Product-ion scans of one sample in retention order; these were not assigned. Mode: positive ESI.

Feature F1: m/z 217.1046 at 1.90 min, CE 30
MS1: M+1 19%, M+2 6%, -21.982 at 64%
# top (70-100%)
217.105
# low (0-10%)
60.141 / 83.101 / 84.143 / 166.960

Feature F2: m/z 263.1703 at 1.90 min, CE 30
# top (70-100%)
119.019 / 161.066
# high (30-70%)
179.076
# mid (10-30%)
92.102 / 101.009 / 132.138 / 137.029
# low (0-10%)
84.118 / 104.992 / 194.218 / 211.783

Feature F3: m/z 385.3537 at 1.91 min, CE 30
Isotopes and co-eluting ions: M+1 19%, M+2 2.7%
# top (70-100%)
59.061
# low (0-10%)
92.102

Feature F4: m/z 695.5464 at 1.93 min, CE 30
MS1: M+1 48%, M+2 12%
# top (70-100%)
59.061
# mid (10-30%)
184.073 / 525.371 / 581.432 / 637.492
# low (0-10%)
92.102 / 100.113 / 185.077 / 304.230 / 321.253 / 377.312 / 469.305

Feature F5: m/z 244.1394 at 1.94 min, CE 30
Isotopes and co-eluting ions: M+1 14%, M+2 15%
# top (70-100%)
119.019 / 161.066
# high (30-70%)
142.035 / 179.076
# mid (10-30%)
101.009 / 137.029 / 160.046
# low (0-10%)
75.081 / 92.100 / 92.105 / 124.025 / 143.056 / 177.173 / 184.081

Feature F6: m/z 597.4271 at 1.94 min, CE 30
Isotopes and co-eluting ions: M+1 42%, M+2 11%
# top (70-100%)
59.061
# high (30-70%)
92.104
# mid (10-30%)
67.015 / 147.879 / 226.762

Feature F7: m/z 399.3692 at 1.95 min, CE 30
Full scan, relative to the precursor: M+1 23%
# top (70-100%)
59.061
# low (0-10%)
71.086 / 92.105 / 172.035 / 282.279 / 313.279 / 384.257

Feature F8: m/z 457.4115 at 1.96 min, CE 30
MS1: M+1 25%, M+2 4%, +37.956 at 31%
# top (70-100%)
59.061
# high (30-70%)
92.104
# mid (10-30%)
195.178 / 343.362

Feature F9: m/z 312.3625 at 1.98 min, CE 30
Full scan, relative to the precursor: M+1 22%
# top (70-100%)
312.362
# mid (10-30%)
92.103 / 283.282
# low (0-10%)
80.927 / 152.048 / 185.033

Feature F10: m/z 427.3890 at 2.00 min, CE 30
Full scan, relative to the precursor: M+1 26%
# top (70-100%)
324.326
# mid (10-30%)
59.061 / 92.105
# low (0-10%)
88.121 / 93.103 / 109.004 / 112.900 / 236.199 / 284.909 / 332.402 / 361.047 / 408.772

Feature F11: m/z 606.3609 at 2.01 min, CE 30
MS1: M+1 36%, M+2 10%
# top (70-100%)
104.107
# mid (10-30%)
65.008 / 116.030 / 135.963 / 449.183 / 526.106
# low (0-10%)
70.949 / 72.001 / 85.043

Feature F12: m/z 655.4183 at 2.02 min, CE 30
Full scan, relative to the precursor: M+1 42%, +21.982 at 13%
# top (70-100%)
259.169
# mid (10-30%)
92.102
# low (0-10%)
59.061 / 59.081 / 201.949 / 203.107 / 248.262 / 249.812 / 322.870

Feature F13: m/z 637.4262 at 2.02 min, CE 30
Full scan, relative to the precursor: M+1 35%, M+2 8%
# top (70-100%)
59.061
# high (30-70%)
184.073
# mid (10-30%)
85.936 / 198.073 / 561.025

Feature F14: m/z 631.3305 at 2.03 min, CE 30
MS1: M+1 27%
# top (70-100%)
104.107 / 487.277
# high (30-70%)
61.091 / 92.102 / 213.157 / 335.400 / 546.351
# mid (10-30%)
53.983

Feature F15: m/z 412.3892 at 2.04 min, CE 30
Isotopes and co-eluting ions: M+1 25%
# top (70-100%)
59.061

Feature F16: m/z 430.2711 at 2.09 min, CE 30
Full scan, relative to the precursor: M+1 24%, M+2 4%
# top (70-100%)
192.042
# high (30-70%)
59.061 / 174.030
# mid (10-30%)
92.104 / 133.004 / 133.988 / 151.015 / 157.005 / 175.015 / 191.044 / 311.293 / 372.218
# low (0-10%)
173.032 / 191.106

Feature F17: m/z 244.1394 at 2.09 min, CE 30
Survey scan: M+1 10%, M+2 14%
# top (70-100%)
119.019 / 161.066
# high (30-70%)
142.035 / 179.076
# mid (10-30%)
101.009 / 137.029 / 160.046
# low (0-10%)
92.101 / 92.105 / 124.025 / 167.159 / 182.209 / 184.082 / 220.885

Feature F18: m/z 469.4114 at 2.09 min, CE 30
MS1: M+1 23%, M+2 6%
# top (70-100%)
59.061
# low (0-10%)
51.074 / 381.110 / 460.083

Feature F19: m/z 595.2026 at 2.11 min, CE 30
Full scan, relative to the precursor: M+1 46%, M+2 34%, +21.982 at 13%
# top (70-100%)
59.061
# mid (10-30%)
92.104 / 207.940 / 499.998 / 524.166

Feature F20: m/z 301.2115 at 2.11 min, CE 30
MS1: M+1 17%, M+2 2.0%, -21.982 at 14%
# top (70-100%)
92.105
# high (30-70%)
66.020 / 92.100 / 132.998 / 194.974

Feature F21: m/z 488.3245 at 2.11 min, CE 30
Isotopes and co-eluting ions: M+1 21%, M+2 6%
# top (70-100%)
192.041
# high (30-70%)
174.031
# mid (10-30%)
59.061 / 70.058 / 110.902 / 175.014 / 188.065 / 372.217

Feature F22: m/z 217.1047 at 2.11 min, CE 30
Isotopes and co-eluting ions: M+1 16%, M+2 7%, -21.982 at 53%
# top (70-100%)
217.105
# mid (10-30%)
92.105
# low (0-10%)
55.780 / 63.522 / 74.376 / 98.669 / 107.246 / 146.873 / 176.379

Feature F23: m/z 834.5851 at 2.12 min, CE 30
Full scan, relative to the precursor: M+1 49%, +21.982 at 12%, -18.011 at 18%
# top (70-100%)
184.074
# mid (10-30%)
84.102 / 113.035 / 428.716 / 595.904

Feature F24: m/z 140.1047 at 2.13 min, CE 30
# top (70-100%)
98.976 / 116.972 / 116.986
# high (30-70%)
134.997 / 140.105
# mid (10-30%)
57.936 / 111.066 / 112.075
# low (0-10%)
56.902 / 56.966

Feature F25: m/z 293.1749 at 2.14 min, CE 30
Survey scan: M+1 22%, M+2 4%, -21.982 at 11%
# top (70-100%)
293.174
# mid (10-30%)
101.060 / 111.081 / 237.112

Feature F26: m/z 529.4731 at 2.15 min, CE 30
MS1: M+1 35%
# top (70-100%)
281.295
# mid (10-30%)
57.071 / 137.060 / 175.112
# low (0-10%)
59.061 / 193.123

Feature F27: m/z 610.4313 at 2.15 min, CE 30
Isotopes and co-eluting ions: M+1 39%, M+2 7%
# top (70-100%)
92.102 / 151.075
# mid (10-30%)
63.025 / 92.108 / 152.184 / 203.880 / 205.965 / 213.107

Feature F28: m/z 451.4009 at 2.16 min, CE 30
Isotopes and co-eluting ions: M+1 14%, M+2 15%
# top (70-100%)
59.061
# high (30-70%)
90.080 / 147.117 / 185.223 / 190.052 / 265.719 / 338.684 / 372.880 / 438.230

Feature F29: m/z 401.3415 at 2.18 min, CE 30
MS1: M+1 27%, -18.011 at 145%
# top (70-100%)
59.061 / 92.102 / 135.080
# high (30-70%)
55.927 / 92.107 / 154.945 / 343.798 / 350.304 / 380.785 / 390.437 / 401.339

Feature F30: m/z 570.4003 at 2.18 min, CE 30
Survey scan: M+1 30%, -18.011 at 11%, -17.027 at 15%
# top (70-100%)
92.104
# high (30-70%)
73.407 / 117.334 / 160.303 / 173.860 / 174.538 / 370.341

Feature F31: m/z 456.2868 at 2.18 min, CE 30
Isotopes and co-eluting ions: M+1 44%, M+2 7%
# top (70-100%)
85.029 / 92.101
# high (30-70%)
59.061 / 192.042
# mid (10-30%)
92.042 / 298.235

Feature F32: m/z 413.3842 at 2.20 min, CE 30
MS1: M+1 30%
# top (70-100%)
59.061
# low (0-10%)
92.102 / 92.107 / 95.068 / 98.016 / 232.162 / 264.974 / 367.294

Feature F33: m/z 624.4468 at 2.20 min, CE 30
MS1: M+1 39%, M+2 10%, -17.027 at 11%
# top (70-100%)
165.091
# high (30-70%)
92.102
# mid (10-30%)
61.916 / 111.858 / 141.840 / 144.907 / 168.878

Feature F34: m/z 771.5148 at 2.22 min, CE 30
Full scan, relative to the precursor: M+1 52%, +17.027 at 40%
# top (70-100%)
59.061
# mid (10-30%)
92.100 / 92.106 / 593.053
# low (0-10%)
541.305 / 642.912

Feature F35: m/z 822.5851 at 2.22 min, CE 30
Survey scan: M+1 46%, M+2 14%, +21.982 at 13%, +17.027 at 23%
# top (70-100%)
184.073
# mid (10-30%)
92.106 / 97.980 / 233.066 / 440.398 / 726.524 / 766.794

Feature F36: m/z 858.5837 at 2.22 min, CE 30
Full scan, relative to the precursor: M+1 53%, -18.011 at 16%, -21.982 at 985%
# top (70-100%)
184.074
# high (30-70%)
675.512
# mid (10-30%)
69.013 / 89.111 / 92.104 / 96.042 / 130.151 / 168.788 / 435.884 / 799.506 / 853.715

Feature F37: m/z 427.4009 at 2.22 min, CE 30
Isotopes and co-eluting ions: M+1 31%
# top (70-100%)
59.061
# mid (10-30%)
92.105
# low (0-10%)
58.014 / 84.988 / 89.017 / 159.998 / 310.311

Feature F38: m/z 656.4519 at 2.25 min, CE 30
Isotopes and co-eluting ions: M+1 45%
# top (70-100%)
219.175
# high (30-70%)
60.907 / 193.167 / 201.910 / 267.967 / 294.999
# mid (10-30%)
56.025 / 76.007 / 76.011 / 76.066

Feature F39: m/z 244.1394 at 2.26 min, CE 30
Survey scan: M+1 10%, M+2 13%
# top (70-100%)
119.019 / 161.066
# high (30-70%)
142.035 / 179.076
# mid (10-30%)
101.009 / 137.029 / 160.045
# low (0-10%)
92.103 / 124.025 / 143.055 / 160.987 / 184.082 / 202.092 / 237.170

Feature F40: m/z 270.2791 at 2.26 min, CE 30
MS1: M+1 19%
# top (70-100%)
92.105 / 270.278
# high (30-70%)
59.061 / 250.044

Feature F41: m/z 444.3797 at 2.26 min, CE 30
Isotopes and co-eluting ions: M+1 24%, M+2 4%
# top (70-100%)
59.061
# low (0-10%)
92.103 / 101.369 / 114.087 / 163.788 / 184.749 / 266.458

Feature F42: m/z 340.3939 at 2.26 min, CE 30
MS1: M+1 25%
# top (70-100%)
340.393
# mid (10-30%)
92.103 / 154.873 / 311.313
# low (0-10%)
54.927 / 59.061 / 328.361

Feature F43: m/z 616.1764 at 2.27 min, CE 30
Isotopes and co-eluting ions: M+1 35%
# top (70-100%)
92.101 / 557.160
# high (30-70%)
192.196 / 268.137

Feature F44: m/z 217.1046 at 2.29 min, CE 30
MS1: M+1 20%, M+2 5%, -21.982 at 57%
# top (70-100%)
217.105
# low (0-10%)
51.017 / 92.101 / 155.071

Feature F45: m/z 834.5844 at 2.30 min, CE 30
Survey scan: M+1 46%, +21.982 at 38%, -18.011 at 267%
# top (70-100%)
184.073
# mid (10-30%)
92.102 / 96.011 / 472.057 / 532.683 / 700.963
# low (0-10%)
73.042 / 86.097 / 114.108

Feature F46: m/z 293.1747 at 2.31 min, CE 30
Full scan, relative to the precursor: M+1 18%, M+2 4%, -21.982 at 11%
# top (70-100%)
293.173
# high (30-70%)
237.112
# mid (10-30%)
101.060 / 102.884 / 185.878

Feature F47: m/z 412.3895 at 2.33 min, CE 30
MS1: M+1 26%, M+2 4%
# top (70-100%)
59.061
# mid (10-30%)
50.264 / 57.309 / 63.312 / 126.197 / 129.596 / 282.642 / 367.537

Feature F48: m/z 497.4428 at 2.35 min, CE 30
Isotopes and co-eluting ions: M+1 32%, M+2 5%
# top (70-100%)
59.061
# low (0-10%)
66.910 / 92.105 / 223.967 / 312.260

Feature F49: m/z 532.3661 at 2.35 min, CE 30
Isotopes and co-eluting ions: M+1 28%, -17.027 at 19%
# top (70-100%)
59.061
# low (0-10%)
52.911 / 84.926 / 99.987 / 229.039

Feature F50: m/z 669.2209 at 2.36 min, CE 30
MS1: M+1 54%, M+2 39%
# top (70-100%)
59.061
# high (30-70%)
77.061 / 113.848 / 313.071
# mid (10-30%)
50.929

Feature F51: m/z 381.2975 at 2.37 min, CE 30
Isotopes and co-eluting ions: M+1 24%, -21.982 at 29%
# top (70-100%)
381.296
# high (30-70%)
59.061 / 253.194 / 359.119

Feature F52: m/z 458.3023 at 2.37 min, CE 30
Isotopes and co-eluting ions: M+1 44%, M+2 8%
# top (70-100%)
192.042
# high (30-70%)
59.061 / 174.031
# mid (10-30%)
92.100 / 92.105 / 151.015 / 175.015 / 176.868 / 315.187 / 400.249 / 455.706

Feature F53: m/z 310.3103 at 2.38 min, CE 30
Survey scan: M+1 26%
# top (70-100%)
92.105 / 310.308
# high (30-70%)
97.175
# mid (10-30%)
60.231 / 87.274

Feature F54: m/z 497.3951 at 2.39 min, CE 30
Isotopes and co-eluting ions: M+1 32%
# top (70-100%)
59.061
# mid (10-30%)
92.104
# low (0-10%)
58.956 / 139.951 / 239.870

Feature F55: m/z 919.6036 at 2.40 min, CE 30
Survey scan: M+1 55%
# top (70-100%)
252.200 / 362.961 / 424.043 / 504.011 / 866.797 / 881.633
# high (30-70%)
64.920

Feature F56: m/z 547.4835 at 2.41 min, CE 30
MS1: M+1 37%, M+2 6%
# top (70-100%)
282.279
# high (30-70%)
57.071 / 137.060 / 299.306
# mid (10-30%)
59.061 / 92.102 / 174.825 / 175.112 / 278.295

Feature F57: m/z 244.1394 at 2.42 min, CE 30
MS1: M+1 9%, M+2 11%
# top (70-100%)
119.019 / 161.066
# high (30-70%)
142.035 / 179.076
# mid (10-30%)
92.105 / 101.009 / 137.029 / 160.046
# low (0-10%)
101.950 / 112.922 / 124.024 / 183.051 / 184.082 / 227.140

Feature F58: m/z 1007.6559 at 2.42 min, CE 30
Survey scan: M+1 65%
# top (70-100%)
92.101
# high (30-70%)
92.106 / 209.045 / 379.865

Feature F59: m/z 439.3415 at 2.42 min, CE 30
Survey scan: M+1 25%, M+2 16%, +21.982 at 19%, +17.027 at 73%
# top (70-100%)
92.100
# high (30-70%)
59.061 / 92.106 / 367.398 / 427.205

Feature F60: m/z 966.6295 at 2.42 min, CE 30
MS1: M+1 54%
# top (70-100%)
92.103 / 286.307 / 300.748 / 411.325 / 498.528 / 956.861
# high (30-70%)
104.947

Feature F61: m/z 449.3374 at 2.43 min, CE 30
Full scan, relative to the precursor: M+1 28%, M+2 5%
# top (70-100%)
59.061

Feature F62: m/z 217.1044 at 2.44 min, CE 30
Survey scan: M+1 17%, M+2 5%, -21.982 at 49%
# top (70-100%)
217.104
# low (0-10%)
55.044 / 86.883 / 114.092 / 118.870

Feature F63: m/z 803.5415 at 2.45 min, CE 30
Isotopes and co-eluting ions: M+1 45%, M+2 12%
# top (70-100%)
413.266
# mid (10-30%)
59.061 / 79.943 / 92.101 / 92.106 / 184.073 / 220.860 / 232.977 / 236.092 / 301.142 / 372.856 / 385.107 / 415.108 / 672.545

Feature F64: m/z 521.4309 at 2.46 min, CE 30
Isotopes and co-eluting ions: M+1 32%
# top (70-100%)
59.061
# low (0-10%)
80.022 / 92.103 / 134.993 / 334.918 / 340.222

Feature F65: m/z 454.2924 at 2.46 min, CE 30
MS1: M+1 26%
# top (70-100%)
413.266
# mid (10-30%)
301.141
# low (0-10%)
109.122 / 171.005 / 188.119 / 189.016

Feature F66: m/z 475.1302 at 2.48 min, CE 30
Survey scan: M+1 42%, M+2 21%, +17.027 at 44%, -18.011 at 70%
# top (70-100%)
59.061 / 92.102
# high (30-70%)
91.058
# mid (10-30%)
51.963 / 83.018 / 224.909 / 245.992 / 347.779 / 432.981 / 468.151 / 469.964

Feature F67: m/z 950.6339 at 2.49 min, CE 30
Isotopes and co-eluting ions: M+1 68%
# top (70-100%)
259.169
# low (0-10%)
85.029 / 197.020 / 203.107 / 219.175 / 543.284 / 561.793 / 586.085 / 598.872 / 815.014 / 894.757 / 917.361

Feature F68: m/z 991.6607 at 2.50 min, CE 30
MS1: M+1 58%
# top (70-100%)
276.047 / 334.404 / 344.327 / 429.779 / 777.046
# high (30-70%)
151.861

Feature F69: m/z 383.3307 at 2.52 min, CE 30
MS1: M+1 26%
# top (70-100%)
383.329
# mid (10-30%)
57.027 / 59.061 / 64.998 / 81.070 / 92.103 / 93.056 / 140.856

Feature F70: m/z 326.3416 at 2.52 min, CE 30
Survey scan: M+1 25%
# top (70-100%)
326.341
# mid (10-30%)
64.942 / 79.967 / 92.101 / 244.727 / 307.994

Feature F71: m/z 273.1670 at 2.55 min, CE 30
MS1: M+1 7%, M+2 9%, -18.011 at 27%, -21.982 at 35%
# top (70-100%)
273.165
# high (30-70%)
92.106
# mid (10-30%)
92.100 / 130.112

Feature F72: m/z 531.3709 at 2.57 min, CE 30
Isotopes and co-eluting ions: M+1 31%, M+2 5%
# top (70-100%)
59.061
# low (0-10%)
131.859 / 232.105 / 308.964

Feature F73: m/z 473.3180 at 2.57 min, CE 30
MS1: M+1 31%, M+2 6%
# top (70-100%)
59.061 / 361.193
# high (30-70%)
305.129
# mid (10-30%)
92.105 / 103.966 / 251.030 / 271.097 / 326.695 / 417.255

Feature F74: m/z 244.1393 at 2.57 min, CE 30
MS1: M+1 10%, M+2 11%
# top (70-100%)
119.019 / 161.066
# high (30-70%)
101.009 / 142.035 / 179.077
# mid (10-30%)
92.105 / 137.030 / 160.046
# low (0-10%)
54.027 / 101.950 / 124.025 / 143.056 / 184.081 / 198.794

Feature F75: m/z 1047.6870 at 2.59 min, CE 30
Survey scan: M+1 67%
# top (70-100%)
92.102
# mid (10-30%)
108.085 / 271.187 / 391.919

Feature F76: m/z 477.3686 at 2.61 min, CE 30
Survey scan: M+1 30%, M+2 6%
# top (70-100%)
59.061
# low (0-10%)
90.928 / 92.106 / 235.093 / 394.052

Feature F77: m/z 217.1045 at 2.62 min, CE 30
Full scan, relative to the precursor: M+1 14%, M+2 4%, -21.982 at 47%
# top (70-100%)
217.104
# low (0-10%)
53.940 / 92.103 / 162.965

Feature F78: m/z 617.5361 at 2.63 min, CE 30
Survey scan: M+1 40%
# top (70-100%)
59.061
# low (0-10%)
92.103 / 503.417 / 541.978

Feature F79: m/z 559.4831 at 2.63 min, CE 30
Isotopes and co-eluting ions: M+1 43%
# top (70-100%)
92.101 / 247.181 / 282.279
# high (30-70%)
59.061 / 248.164 / 265.190 / 281.296 / 299.304 / 303.244 / 447.358
# mid (10-30%)
108.947 / 125.098 / 289.765

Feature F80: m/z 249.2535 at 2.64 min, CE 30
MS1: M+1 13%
# top (70-100%)
132.138
# high (30-70%)
118.123
# mid (10-30%)
92.104
# low (0-10%)
74.981

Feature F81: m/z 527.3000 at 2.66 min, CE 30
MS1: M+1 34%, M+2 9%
# top (70-100%)
163.112
# high (30-70%)
527.300
# mid (10-30%)
59.061 / 83.050 / 92.104 / 149.060
# low (0-10%)
54.057 / 83.054 / 98.031 / 205.124 / 257.054 / 365.196 / 471.231 / 489.277

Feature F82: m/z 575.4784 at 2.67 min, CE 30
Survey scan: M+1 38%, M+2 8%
# top (70-100%)
282.279
# high (30-70%)
311.305
# mid (10-30%)
575.479
# low (0-10%)
59.061 / 73.077 / 81.071 / 85.077 / 92.103 / 95.086 / 323.309 / 353.870 / 557.466

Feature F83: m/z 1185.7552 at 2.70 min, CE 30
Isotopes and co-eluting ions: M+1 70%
# top (70-100%)
92.103
# high (30-70%)
190.172 / 341.004 / 343.992 / 544.828 / 717.073 / 925.145 / 1084.685 / 1147.691

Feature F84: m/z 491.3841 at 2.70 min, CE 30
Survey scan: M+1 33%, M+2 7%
# top (70-100%)
59.061
# mid (10-30%)
72.948 / 92.104 / 350.195
# low (0-10%)
88.997 / 403.479 / 405.971

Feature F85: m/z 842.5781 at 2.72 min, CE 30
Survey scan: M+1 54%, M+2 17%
# top (70-100%)
59.061
# low (0-10%)
128.096 / 152.860 / 542.875 / 725.762

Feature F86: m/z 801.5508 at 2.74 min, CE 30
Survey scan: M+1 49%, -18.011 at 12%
# top (70-100%)
219.174
# high (30-70%)
184.073
# mid (10-30%)
92.101 / 92.106

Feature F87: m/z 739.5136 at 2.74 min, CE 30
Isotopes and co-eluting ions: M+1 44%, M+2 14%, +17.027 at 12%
# top (70-100%)
86.097 / 272.167 / 533.020
# high (30-70%)
58.888 / 65.914 / 357.211

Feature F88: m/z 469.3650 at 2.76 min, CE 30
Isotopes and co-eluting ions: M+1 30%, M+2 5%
# top (70-100%)
469.365
# high (30-70%)
92.103
# mid (10-30%)
50.627 / 59.061 / 65.829 / 96.407 / 113.514 / 114.708 / 174.265 / 184.386

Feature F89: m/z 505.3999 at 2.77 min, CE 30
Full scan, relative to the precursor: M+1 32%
# top (70-100%)
59.061
# low (0-10%)
92.104 / 355.222 / 502.093

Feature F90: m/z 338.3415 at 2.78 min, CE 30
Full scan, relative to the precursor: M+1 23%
# top (70-100%)
92.102 / 338.340
# high (30-70%)
154.905 / 256.262
# mid (10-30%)
201.050 / 211.988

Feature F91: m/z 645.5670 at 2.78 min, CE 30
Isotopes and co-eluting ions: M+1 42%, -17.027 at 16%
# top (70-100%)
59.061
# mid (10-30%)
92.103
# low (0-10%)
82.018 / 90.991 / 138.975 / 158.837 / 346.277

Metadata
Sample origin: Homo sapiens
MS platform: Thermo Q Exactive Orbitrap
Method: lipidomics, positive mode
Material: cultured CD34+-derived reticulocytes
Extract: MeOH:MeCN:H2O (5:3:2)
Project: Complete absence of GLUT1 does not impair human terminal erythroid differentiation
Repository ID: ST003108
